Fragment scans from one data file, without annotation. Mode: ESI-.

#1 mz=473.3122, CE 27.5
- 279.233/100
- 59.014/14

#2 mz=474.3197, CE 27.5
- 130.087/100
- 392.317/64
- 474.324/8
- 430.340/5
- 393.321/3
- 80.917/3
- 128.109/3
- 412.331/3
- 348.328/2

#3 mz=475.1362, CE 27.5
- 61.988/100

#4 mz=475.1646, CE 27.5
- 134.037/100
- 439.188/83
- 149.061/56
- 289.120/42
- 135.045/30
- 274.096/26
- 247.109/11
- 273.089/8
- 133.030/5
- 248.116/5
- 204.067/4
- 423.156/3
- 175.040/3
- 161.025/3
- 148.053/3
- 190.051/3
- 147.045/2
- 275.103/2
- 230.082/2
- 440.191/2
- 263.141/2

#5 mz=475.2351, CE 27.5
- 337.218/100
- 77.007/85
- 307.264/21
- 475.233/20
- 163.113/4
- 74.991/4
- 187.113/3
- 309.222/3
- 338.220/2

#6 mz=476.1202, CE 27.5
- 61.988/100

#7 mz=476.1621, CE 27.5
- 61.988/100
- 135.048/4
- 117.038/4
- 416.176/4
- 87.027/4
- 223.065/4
- 71.014/3
- 415.171/3
- 59.014/2
- 101.024/2

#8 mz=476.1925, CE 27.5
- 61.988/100
- 78.959/96
- 171.006/17
- 152.996/14
- 59.014/11
- 96.970/10

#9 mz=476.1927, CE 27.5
- 61.988/100
- 59.014/30
- 78.959/25
- 171.006/5
- 60.017/5
- 61.018/4
- 152.996/4
- 96.969/2

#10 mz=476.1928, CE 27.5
- 61.988/100
- 59.014/5

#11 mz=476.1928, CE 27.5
- 61.988/100
- 59.014/4
- 78.959/2

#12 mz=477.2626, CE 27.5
- 279.233/100
- 323.296/60
- 92.118/59
- 168.860/57
- 79.042/55

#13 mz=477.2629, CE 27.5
- 279.233/100
- 61.988/71
- 255.233/66
- 337.218/66
- 415.230/32
- 77.007/13
- 369.243/11
- 93.975/9
- 157.818/9
- 71.070/8

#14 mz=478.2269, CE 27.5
- 115.921/100
- 478.228/41
- 99.926/35
- 116.928/15
- 310.284/12
- 460.217/11
- 309.280/10
- 100.933/8
- 116.072/5
- 227.201/5
- 474.197/4
- 202.965/4
- 115.040/3
- 171.150/2
- 198.971/2

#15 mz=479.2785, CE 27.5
- 61.988/100
- 116.929/30
- 59.014/25
- 196.234/25
- 401.999/23
- 147.057/19
- 98.935/18

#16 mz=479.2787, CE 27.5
- 281.249/100
- 61.988/80
- 255.233/18
- 59.014/17
- 197.024/16
- 256.238/13
- 257.239/12
- 251.203/11
- 70.993/9
- 102.076/9
- 81.062/8

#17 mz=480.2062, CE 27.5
- 116.928/100
- 115.921/37
- 99.926/26
- 480.205/15
- 418.207/8
- 100.934/3
- 155.976/2
- 462.196/2

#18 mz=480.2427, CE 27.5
- 115.921/100
- 480.242/55
- 99.926/34
- 116.928/17
- 100.933/7
- 115.040/5
- 61.988/5
- 462.230/4
- 116.921/2

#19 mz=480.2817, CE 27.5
- 61.988/100

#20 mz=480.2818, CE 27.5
- 61.988/100
- 283.264/12
- 78.959/3

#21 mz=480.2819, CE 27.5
- 61.988/100
- 283.264/42
- 78.959/8
- 196.038/4
- 140.012/2

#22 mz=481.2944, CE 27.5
- 61.988/100
- 281.249/23
- 481.298/5
- 116.929/2
- 200.127/2
- 472.666/2
- 121.029/2
- 59.014/2
- 67.979/2

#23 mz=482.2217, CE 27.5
- 116.929/100
- 61.988/12
- 99.926/10

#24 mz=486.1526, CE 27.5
- 61.988/100

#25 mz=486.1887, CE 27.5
- 61.988/100

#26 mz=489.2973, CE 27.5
- 61.988/100
- 283.110/4
- 426.301/2

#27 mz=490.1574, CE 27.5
- 61.988/100

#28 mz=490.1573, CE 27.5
- 61.988/100

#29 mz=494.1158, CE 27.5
- 61.988/100
- 59.014/2

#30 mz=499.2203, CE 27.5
- 61.988/100

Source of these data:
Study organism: Zea mays
MS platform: Q Exactive
Study: Reference metabolome of Zea mays, several tissues, redundant spectra removed
